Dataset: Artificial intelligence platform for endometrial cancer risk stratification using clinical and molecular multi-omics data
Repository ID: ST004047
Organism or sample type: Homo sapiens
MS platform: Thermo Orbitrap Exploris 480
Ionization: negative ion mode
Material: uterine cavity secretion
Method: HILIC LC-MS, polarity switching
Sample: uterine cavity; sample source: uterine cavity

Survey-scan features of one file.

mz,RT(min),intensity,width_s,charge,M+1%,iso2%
244.130,5.37,5.3e5,9,-,-,-
100.934,5.37,4.8e5,13,-,-,-
203.067,5.37,4.8e5,6,-,-,-
327.063,5.37,4.5e5,6,-,-,-
247.094,5.37,4.4e5,5,-,-,-
1157.924,5.37,4.2e5,4,-,-,-
140.083,5.37,4.1e5,5,-,-,-
202.072,5.37,3.6e5,6,-,-,-
95.014,5.37,3.5e5,15,-,-,-
711.993,5.37,3.1e5,8,-,-,-
117.069,5.37,2.7e5,7,-,-,-
459.997,5.37,2.5e5,5,-,-,-
87.009,5.38,1.9e6,21,-,-,-
163.025,5.38,1.9e6,15,-,-,-
85.030,5.38,1.7e6,13,-,-,-
98.025,5.38,1.5e6,5,-,-,-
72.993,5.38,9.7e5,16,-,-,-
283.068,5.38,4.9e5,5,-,-,-
945.013,5.38,3.9e5,9,-,-,-
151.026,5.38,3.7e5,6,-,-,-
171.103,5.38,3.6e5,35,-,-,-
284.044,5.38,3.1e5,25,-,-,-
161.046,5.39,1.7e6,31,1,11,-
364.092,5.39,1.0e6,16,-,-,-
73.030,5.39,8.8e5,56,-,-,-
195.051,5.39,6.8e5,17,-,-,-
304.071,5.39,5.7e5,13,-,-,-
242.051,5.39,5.0e5,11,-,-,-
227.104,5.39,4.9e5,6,-,-,-
131.035,5.39,4.6e5,19,-,-,-
105.100,5.39,4.4e5,9,-,-,-
191.020,5.39,3.5e5,15,-,-,-
83.014,5.39,3.0e5,11,-,-,-
239.077,5.39,2.8e5,12,-,-,-
728.395,5.39,2.6e5,4,-,-,-
71.014,5.40,1.8e6,6,-,-,-
944.934,5.40,8.2e5,7,-,-,-
507.068,5.40,7.1e5,5,-,-,-
213.041,5.40,6.1e5,5,-,-,-
261.055,5.40,5.0e5,15,-,-,-
80.917,5.40,4.8e5,14,-,-,-
919.798,5.40,4.1e5,5,-,-,-
820.875,5.40,3.9e5,9,-,-,-
196.134,5.40,3.4e5,5,-,-,-
302.996,5.40,3.2e5,3,-,-,-
432.181,5.40,3.1e5,4,-,-,-
125.047,5.40,2.9e5,5,-,-,-
168.053,5.40,2.9e5,5,-,-,-
173.093,5.40,2.5e5,5,-,-,-
141.017,5.41,3.3e6,12,-,-,-
116.035,5.41,2.3e6,3,-,-,-
134.895,5.41,2.0e6,5,-,-,-
143.035,5.41,6.1e5,11,-,-,-
274.112,5.41,5.9e5,5,-,-,-
256.050,5.41,5.4e5,7,-,-,-
252.066,5.41,4.3e5,5,-,-,-
270.065,5.41,4.2e5,6,-,-,-
944.762,5.41,3.6e5,3,-,-,-
447.065,5.41,3.5e5,5,-,-,-
402.088,5.41,2.8e5,10,-,-,-
204.051,5.41,2.7e5,15,-,-,-
135.895,5.41,2.5e5,13,-,-,-
855.850,5.42,3.4e6,7,1,17,32
116.929,5.42,2.1e6,11,-,-,-
98.025,5.42,1.8e6,6,-,-,-
187.072,5.42,9.8e5,5,-,-,-
119.035,5.42,7.5e5,12,-,-,-
375.070,5.42,5.0e5,10,-,-,-
527.215,5.42,4.4e5,4,-,-,-
224.068,5.42,3.4e5,14,-,-,-
115.921,5.42,3.4e5,13,-,-,-
1002.911,5.42,3.3e5,8,-,-,-
639.156,5.42,2.9e5,9,-,-,-
229.083,5.43,2.7e6,15,1,13,-
185.057,5.43,1.1e6,5,-,-,-
301.152,5.43,3.8e5,5,-,-,-
366.109,5.45,1.1e6,12,-,-,-
272.982,5.45,5.5e5,4,-,-,-
129.067,5.45,4.9e5,5,-,-,-
78.919,5.45,4.8e5,11,-,-,-
275.054,5.45,4.3e5,13,-,-,-
298.070,5.45,3.3e5,15,-,-,-
126.905,5.46,1.8e6,6,-,-,-
149.046,5.46,1.6e6,9,-,-,-
155.046,5.46,1.1e6,7,-,-,-
320.053,5.46,5.3e5,5,-,-,-
206.010,5.46,5.1e5,14,-,-,-
377.100,5.46,4.5e5,14,-,-,-
624.144,5.46,4.4e5,11,-,-,-
246.062,5.46,2.8e5,18,-,-,-
127.051,5.47,8.6e5,6,-,-,-
111.056,5.47,6.1e5,5,-,-,-
427.127,5.47,5.1e5,10,-,-,-
145.062,5.47,3.1e5,7,-,-,-
256.059,5.47,3.1e5,6,-,-,-
154.087,5.47,3.0e5,6,-,-,-
156.030,5.47,3.0e5,14,-,-,-
208.985,5.48,5.4e5,13,-,-,-
632.377,5.48,3.2e5,6,1,42,-
126.056,5.48,3.0e5,17,-,-,-
